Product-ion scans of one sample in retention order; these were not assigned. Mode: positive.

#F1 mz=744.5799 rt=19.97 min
'504.340': 2; '503.360': 6; '502.376': 3; '481.367': 1; '480.465': 1; '186.025': 3; '185.000': 18; '184.116': 100

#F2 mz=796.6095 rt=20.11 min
'737.567': 3; '736.592': 11; '735.710': 1; '612.585': 2; '509.444': 1; '186.036': 3; '185.025': 16; '184.085': 100

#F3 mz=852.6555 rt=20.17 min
'843.418': 11; '835.688': 7; '834.753': 10; '833.799': 10; '818.703': 5; '817.698': 11; '816.714': 10; '807.917': 5; '804.101': 6; '803.014': 8; '794.725': 84; '793.576': 100; '792.686': 24; '791.752': 14; '788.637': 5; '765.712': 14; '739.111': 6; '735.697': 44; '734.703': 13; '708.490': 9; '701.650': 7; '669.568': 5; '579.861': 7; '490.407': 16; '478.229': 6; '465.380': 6; '464.471': 6; '184.108': 8

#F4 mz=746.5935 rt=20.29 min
'703.493': 100; '623.579': 9; '605.587': 15; '583.444': 1; '481.226': 3; '463.284': 1; '386.260': 6; '186.114': 8; '185.035': 23; '184.076': 97; '163.970': 1

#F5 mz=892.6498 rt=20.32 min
'875.017': 4; '874.361': 2; '834.743': 77; '833.823': 4; '762.905': 1; '761.734': 100; '760.700': 19; '548.632': 1; '490.484': 1

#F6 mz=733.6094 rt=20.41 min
'293.301': 1; '292.299': 1; '186.077': 10; '185.076': 26; '184.073': 100; '124.999': 2

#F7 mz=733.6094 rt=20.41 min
'715.582': 19; '609.557': 2; '186.031': 12; '185.056': 29; '184.077': 100

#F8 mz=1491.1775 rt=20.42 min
'943.777': 100; '943.139': 9; '914.805': 2; '884.673': 1; '863.847': 2; '774.709': 8; '760.685': 75; '745.691': 4; '731.689': 56; '713.785': 2

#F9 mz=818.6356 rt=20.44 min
'761.376': 1; '760.697': 100; '759.846': 10; '690.594': 1; '689.600': 2; '677.665': 2; '639.065': 1; '581.383': 1; '578.557': 1; '524.399': 1; '522.468': 1; '504.350': 1; '480.466': 2; '184.013': 27

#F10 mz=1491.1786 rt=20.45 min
'1434.336': 5; '945.767': 73; '944.796': 100; '943.830': 51; '915.864': 2; '885.698': 2; '865.806': 2; '864.781': 1; '845.844': 1; '776.757': 4; '775.721': 9; '774.857': 4; '762.717': 44; '761.727': 73; '760.739': 49; '747.882': 3; '746.694': 4; '745.802': 2; '733.805': 28; '732.720': 58; '731.709': 38; '714.739': 4

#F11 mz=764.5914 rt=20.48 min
'188.083': 1; '187.081': 10; '186.077': 42; '185.077': 41; '184.073': 100; '127.004': 2; '124.999': 4

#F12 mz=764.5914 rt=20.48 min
'735.589': 4; '721.671': 1; '637.050': 10; '624.089': 3; '577.667': 2; '504.354': 3; '499.465': 1; '478.472': 1; '476.935': 1; '188.039': 2; '187.050': 15; '186.043': 52; '185.048': 52; '184.079': 100

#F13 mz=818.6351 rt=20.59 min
'801.566': 1; '783.543': 4; '760.708': 100; '759.675': 11; '677.794': 3; '677.167': 2; '633.859': 2; '184.087': 19

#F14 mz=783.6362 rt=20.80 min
'765.746': 17; '724.620': 13; '723.629': 21; '600.667': 2; '599.668': 2; '184.099': 100

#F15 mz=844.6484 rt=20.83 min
'832.897': 2; '826.727': 4; '815.702': 2; '814.780': 9; '814.129': 3; '808.718': 2; '801.441': 2; '787.539': 3; '786.723': 100; '785.791': 39; '784.847': 4; '702.697': 14; '701.860': 29; '692.076': 4; '678.980': 3; '660.950': 4; '659.668': 63; '553.476': 6; '552.412': 4; '530.717': 3; '529.431': 3; '526.500': 6; '516.851': 5; '508.579': 3; '507.481': 8; '506.506': 7; '505.690': 3; '184.093': 23

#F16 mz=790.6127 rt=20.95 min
'527.471': 1; '188.128': 1; '187.046': 8; '186.071': 42; '185.103': 43; '184.075': 100

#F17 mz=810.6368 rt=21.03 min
'751.515': 10; '750.511': 21; '749.501': 1; '627.523': 14; '626.519': 39; '625.514': 7; '605.541': 5; '604.537': 12; '603.533': 2; '264.269': 2; '185.077': 3; '184.073': 100; '147.985': 2; '146.982': 33; '125.000': 2

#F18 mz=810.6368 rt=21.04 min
'810.631': 2; '792.679': 1; '751.529': 34; '750.544': 100; '749.682': 14; '648.751': 1; '630.615': 2; '627.586': 5; '626.570': 12; '625.562': 2; '184.091': 11

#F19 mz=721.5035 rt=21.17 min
'709.346': 3; '704.114': 3; '703.117': 2; '685.571': 2; '663.631': 6; '660.527': 4; '598.317': 2; '597.539': 13; '596.653': 4; '580.614': 3; '577.668': 2; '575.763': 12; '533.455': 2; '482.442': 2; '441.138': 2; '435.681': 2; '415.256': 3; '409.362': 2; '361.317': 3; '323.291': 2; '317.280': 3; '307.142': 2; '283.206': 6; '282.191': 3; '280.289': 11; '186.138': 11; '185.133': 19; '184.030': 100

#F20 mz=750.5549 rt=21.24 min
'733.555': 1; '732.669': 13; '718.595': 1; '707.588': 9; '706.528': 8; '663.483': 6; '652.677': 2; '626.557': 39; '625.569': 43; '609.703': 6; '604.550': 2; '484.432': 1; '392.293': 17; '390.325': 74; '387.351': 4; '364.243': 6; '361.352': 10; '359.247': 4; '186.100': 3; '185.061': 21; '184.060': 100

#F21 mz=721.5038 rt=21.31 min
'187.080': 1; '186.077': 13; '185.076': 25; '184.073': 100; '125.000': 2

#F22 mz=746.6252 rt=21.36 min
'728.732': 7; '605.654': 64; '604.607': 9; '603.629': 6; '506.485': 3; '505.415': 3; '186.147': 4; '185.064': 19; '184.066': 100

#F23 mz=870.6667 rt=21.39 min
'838.893': 1; '812.676': 100; '811.686': 15; '810.632': 5; '687.602': 3; '550.463': 3; '184.042': 17

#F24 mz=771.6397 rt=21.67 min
'771.635': 3; '753.763': 11; '712.594': 4; '711.632': 10; '710.646': 1; '631.325': 1; '630.636': 41; '629.673': 3; '185.037': 4; '184.061': 100

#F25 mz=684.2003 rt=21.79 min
'489.053': 3; '475.002': 7; '429.088': 40; '418.994': 5; '415.036': 3; '400.984': 16; '359.028': 78; '355.069': 67; '342.997': 2; '341.017': 100; '326.965': 1; '324.985': 2; '299.061': 13; '295.102': 3; '292.300': 5; '285.009': 18; '281.050': 19; '266.999': 8; '266.284': 28; '239.095': 13; '225.043': 27; '223.063': 7; '221.084': 47; '209.011': 2; '207.032': 8; '167.055': 3; '149.045': 29; '147.065': 7

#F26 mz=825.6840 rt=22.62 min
'807.780': 18; '796.400': 7; '795.544': 6; '766.694': 29; '765.701': 20; '764.883': 3; '642.667': 3; '641.754': 2; '185.036': 4; '184.051': 100

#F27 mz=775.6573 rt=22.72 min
'757.692': 8; '756.652': 15; '650.709': 1; '186.051': 4; '185.033': 20; '184.064': 100

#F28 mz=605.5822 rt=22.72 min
'589.382': 1; '588.651': 100; '588.013': 13; '586.841': 4; '570.662': 66; '569.781': 5; '346.366': 49; '299.302': 57

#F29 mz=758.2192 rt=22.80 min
'599.595': 3; '503.106': 3; '475.003': 5; '460.951': 2; '429.088': 12; '415.036': 38; '400.984': 4; '359.028': 36; '355.069': 31; '344.976': 11; '341.017': 46; '326.965': 6; '299.061': 46; '295.102': 2; '285.009': 8; '281.051': 67; '266.999': 4; '239.094': 11; '225.043': 19; '223.063': 2; '221.084': 33; '207.032': 5; '185.077': 2; '184.073': 100; '167.055': 5; '149.045': 40; '147.065': 11; '125.000': 2

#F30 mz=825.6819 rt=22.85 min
'807.775': 21; '796.456': 4; '795.547': 2; '766.695': 25; '765.715': 16; '764.787': 2; '642.774': 2; '185.107': 1; '184.070': 100

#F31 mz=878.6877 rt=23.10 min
'860.570': 1; '819.707': 27; '818.722': 27; '817.939': 1; '695.739': 3; '694.670': 3; '592.666': 1; '591.535': 2; '590.600': 2; '186.023': 4; '185.060': 18; '184.086': 100

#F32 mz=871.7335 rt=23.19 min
'862.849': 1; '854.384': 6; '853.722': 7; '841.810': 2; '836.817': 4; '836.003': 2; '825.697': 1; '813.714': 13; '812.748': 47; '811.872': 6; '782.083': 1; '780.063': 2; '748.716': 1; '714.539': 1; '702.750': 1; '689.710': 9; '688.638': 100; '687.825': 8; '685.170': 3; '633.471': 12; '632.445': 3; '604.592': 1; '597.565': 2; '526.145': 1; '525.103': 1

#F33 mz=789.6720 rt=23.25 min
'771.691': 7; '770.703': 17; '186.064': 3; '185.044': 16; '184.063': 100

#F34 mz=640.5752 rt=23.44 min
'623.581': 100; '622.800': 18; '621.590': 1; '605.557': 78; '604.690': 3; '603.632': 1; '358.187': 2; '342.254': 2; '341.280': 48; '340.301': 58; '339.335': 32; '338.669': 2; '311.286': 9; '283.289': 39; '255.227': 4

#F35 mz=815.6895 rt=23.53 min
'815.696': 3; '797.744': 17; '796.716': 2; '186.060': 4; '185.024': 12; '184.011': 100

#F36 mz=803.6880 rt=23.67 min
'803.683': 27; '785.739': 16; '784.730': 13; '771.778': 1; '759.334': 1; '744.645': 2; '743.532': 2; '679.724': 3; '678.852': 2; '673.535': 1; '662.848': 1; '186.031': 5; '185.045': 21; '184.025': 100

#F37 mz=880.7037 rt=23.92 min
'821.703': 10; '820.684': 12; '697.734': 3; '696.665': 3; '593.452': 3; '592.513': 2; '186.098': 3; '185.029': 17; '184.024': 100

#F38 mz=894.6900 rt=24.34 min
'877.694': 6; '876.834': 6; '876.076': 5; '863.997': 2; '862.852': 3; '859.723': 2; '857.263': 1; '838.808': 3; '837.705': 4; '836.732': 6; '835.637': 24; '834.674': 37; '833.721': 4; '815.764': 2; '813.836': 1; '711.722': 3; '710.728': 4; '632.613': 2; '608.510': 8; '597.637': 1; '590.306': 1; '579.601': 1; '560.549': 1; '559.657': 1; '544.358': 2; '526.401': 5; '184.004': 100

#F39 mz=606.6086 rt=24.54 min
'606.612': 4; '588.605': 15; '587.595': 6; '341.360': 3; '340.357': 10; '284.285': 4; '283.282': 24; '282.279': 21; '266.281': 19; '265.271': 100; '264.268': 92; '255.251': 3; '254.275': 2; '254.248': 4; '253.272': 12; '252.269': 12; '251.256': 3; '250.253': 3; '238.243': 3; '237.240': 17; '236.237': 19; '225.240': 2; '224.237': 2; '135.117': 1; '121.101': 2; '109.101': 1; '97.101': 1; '95.085': 2

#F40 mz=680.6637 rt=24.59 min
'672.231': 6; '663.473': 20; '662.637': 100; '645.628': 3; '644.718': 9; '624.570': 11; '623.602': 3; '622.609': 18; '621.416': 3; '620.458': 6; '619.526': 2; '608.282': 2; '604.671': 7; '593.324': 2; '580.425': 2; '567.523': 2; '551.419': 2; '550.269': 3; '548.424': 2; '492.361': 2; '423.437': 2; '422.408': 2; '381.441': 2; '337.306': 2; '311.316': 4; '309.304': 2; '297.357': 2; '295.257': 3

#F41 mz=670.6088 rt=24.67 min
'652.724': 100

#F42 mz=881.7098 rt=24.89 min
'863.819': 16; '862.822': 42; '822.761': 4; '821.725': 5; '810.757': 5; '796.737': 6; '783.766': 3; '782.753': 7; '768.756': 10; '754.725': 6; '616.614': 4; '615.578': 3; '614.561': 6; '613.556': 3; '601.551': 8; '600.555': 19; '599.548': 32; '598.560': 100; '597.583': 44; '596.706': 4; '580.535': 5; '562.500': 4; '542.524': 4; '524.487': 8; '523.502': 5; '340.349': 3; '339.321': 4; '184.120': 31

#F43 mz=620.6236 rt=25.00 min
'602.528': 34; '601.634': 100; '590.603': 4; '589.638': 14; '588.856': 1; '355.385': 4; '354.377': 3; '283.294': 4; '282.275': 4; '266.251': 5; '265.264': 34; '264.318': 36; '252.285': 2; '251.291': 7; '250.295': 8

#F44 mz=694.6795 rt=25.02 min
'676.658': 34; '658.650': 7; '642.244': 3; '602.254': 3; '576.948': 3; '535.728': 3; '494.075': 2; '376.380': 3; '344.319': 7; '326.304': 15; '325.312': 3; '311.294': 100; '310.310': 7; '309.278': 87; '308.294': 17; '290.283': 10; '190.104': 3; '188.024': 3; '180.101': 3; '170.060': 3; '135.134': 3; '109.101': 4; '99.936': 2; '95.085': 4

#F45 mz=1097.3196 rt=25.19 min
'1079.889': 100; '1079.010': 94; '1062.812': 22; '1061.852': 18; '1061.169': 19; '1054.192': 13; '1053.233': 17; '1039.700': 19; '1038.811': 20; '1037.840': 34; '1037.079': 35; '1036.387': 12; '1023.685': 12; '1021.227': 12; '1012.776': 10; '1009.866': 16; '945.760': 12; '911.170': 15; '909.299': 12; '816.908': 12; '815.695': 11; '789.681': 25; '769.620': 13; '728.593': 25; '727.498': 19; '726.643': 13; '725.554': 12; '669.335': 10

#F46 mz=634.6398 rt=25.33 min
'634.633': 5; '616.636': 15; '615.626': 3; '370.394': 2; '369.391': 4; '368.388': 8; '284.284': 7; '283.282': 25; '282.279': 20; '280.263': 1; '266.275': 28; '265.271': 100; '264.268': 78; '254.275': 4; '253.272': 13; '252.268': 10; '135.117': 1; '121.101': 1; '95.085': 2

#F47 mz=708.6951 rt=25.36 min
'691.539': 34; '690.559': 48; '681.563': 2; '673.525': 6; '672.649': 5; '663.480': 22; '662.643': 8; '652.424': 5; '651.601': 6; '650.676': 100; '648.531': 11; '647.870': 6; '632.677': 52; '630.919': 3; '621.425': 2; '619.645': 3; '614.880': 3; '607.411': 3; '578.480': 3; '564.370': 5; '494.544': 2; '461.236': 3; '452.520': 3; '448.362': 3; '411.461': 11; '409.355': 3; '380.195': 3; '313.370': 2

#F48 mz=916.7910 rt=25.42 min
'899.885': 100; '899.136': 19; '898.213': 4; '881.863': 12; '881.175': 2; '857.798': 2; '856.901': 2; '619.625': 26; '618.601': 19; '617.601': 46; '616.584': 33; '615.554': 9; '603.595': 41; '602.598': 33; '601.631': 11; '597.567': 1

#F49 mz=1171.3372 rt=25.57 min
'1154.003': 93; '1153.058': 100; '1144.201': 28; '1135.643': 43; '1127.997': 21; '1127.191': 19; '1114.964': 18; '1112.880': 21; '1111.941': 21; '1111.077': 77; '1086.992': 15; '1083.290': 17; '1081.973': 16; '1039.734': 19; '1027.540': 16; '982.869': 19; '981.344': 20; '919.734': 14; '897.059': 15; '886.873': 24; '878.383': 14; '841.721': 18; '835.709': 15; '766.648': 27; '761.603': 16; '752.835': 14; '497.129': 15; '451.249': 19

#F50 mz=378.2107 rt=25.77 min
'361.162': 67; '360.295': 100; '359.413': 14; '350.297': 5; '343.256': 14; '342.264': 13; '336.383': 5; '333.201': 5; '332.266': 12; '321.268': 8; '319.264': 8; '318.215': 31; '317.362': 6; '315.302': 9; '290.233': 10; '248.169': 20; '195.094': 12; '171.132': 7; '157.095': 14; '155.142': 6; '141.098': 7; '140.148': 6; '123.043': 11; '115.107': 15; '113.102': 19; '101.141': 6; '99.131': 19; '97.057': 13

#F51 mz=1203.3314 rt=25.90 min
'1186.204': 25; '1185.040': 13; '1170.518': 3; '948.213': 4; '578.257': 6; '577.128': 5; '504.114': 43; '503.081': 46; '430.081': 62; '429.091': 100; '416.021': 7; '415.142': 4; '369.158': 4; '358.929': 8; '356.102': 32; '355.067': 70; '342.106': 8; '341.013': 20; '327.001': 4; '324.976': 7; '300.064': 3; '299.052': 9; '295.155': 3; '285.056': 3; '282.029': 17; '281.151': 39; '267.038': 7; '265.035': 4

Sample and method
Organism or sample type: Homo sapiens
Instrument: LTQ Velos ETD
This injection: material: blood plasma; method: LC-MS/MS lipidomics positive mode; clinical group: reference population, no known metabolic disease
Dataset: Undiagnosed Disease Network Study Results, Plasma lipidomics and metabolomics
